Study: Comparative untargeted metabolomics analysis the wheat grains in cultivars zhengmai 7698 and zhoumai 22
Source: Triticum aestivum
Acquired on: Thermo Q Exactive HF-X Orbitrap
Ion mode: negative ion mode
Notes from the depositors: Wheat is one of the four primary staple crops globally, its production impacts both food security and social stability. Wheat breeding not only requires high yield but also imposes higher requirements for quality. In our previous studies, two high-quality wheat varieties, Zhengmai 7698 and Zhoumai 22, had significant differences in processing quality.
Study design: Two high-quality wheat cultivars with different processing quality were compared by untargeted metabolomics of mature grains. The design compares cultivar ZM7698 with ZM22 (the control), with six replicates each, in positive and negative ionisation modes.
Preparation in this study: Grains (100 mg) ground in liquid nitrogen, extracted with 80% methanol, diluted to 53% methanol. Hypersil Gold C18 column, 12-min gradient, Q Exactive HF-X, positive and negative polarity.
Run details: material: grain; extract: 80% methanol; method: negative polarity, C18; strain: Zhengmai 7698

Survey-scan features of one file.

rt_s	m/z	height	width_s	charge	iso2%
693	842.797	2.3e6	13	-	-
693	669.496	1.6e6	6	1	-
693	174.940	1.2e6	8	-	-
693	801.549	1.0e6	21	-	-
693	707.826	1.4e6	19	1	53
693	680.821	1.1e6	16	-	-
694	774.810	5.0e6	14	1	8
694	798.648	1.8e6	11	1	-
694	174.943	1.4e6	8	-	-
695	304.906	2.3e6	6	-	-
695	622.857	2.0e6	16	1	28
695	511.304	3.0e6	6	1	-
695	174.912	2.7e6	10	-	-
695	859.525	2.2e6	29	1	-
695	512.869	1.1e6	21	-	-
696	752.816	1.1e6	13	-	-
696	642.827	1.1e6	18	-	-
697	509.880	2.6e6	22	-	-
697	341.306	1.6e6	6	-	-
697	932.520	1.0e6	24	-	-
697	858.522	7.5e6	30	-	-
697	175.000	2.2e6	4	-	-
697	904.769	1.9e6	16	-	-
697	703.814	1.4e6	16	-	-
698	554.870	2.9e6	21	1	-
698	684.828	1.6e6	17	-	-
698	260.902	1.4e6	27	-	-
698	737.808	1.0e6	16	-	-
699	741.528	5.7e6	35	-	-
699	836.780	4.2e6	18	-	-
699	365.343	3.0e6	9	1	-
699	635.827	1.9e6	12	-	-
699	486.882	3.4e6	20	1	23
699	616.840	2.2e6	16	-	-
699	574.839	2.1e6	17	-	-
699	800.546	2.1e6	22	-	-
699	799.777	1.0e6	11	-	-
700	750.530	7.7e6	8	1	45
700	174.962	3.5e6	13	-	-
700	304.930	1.7e6	6	-	-
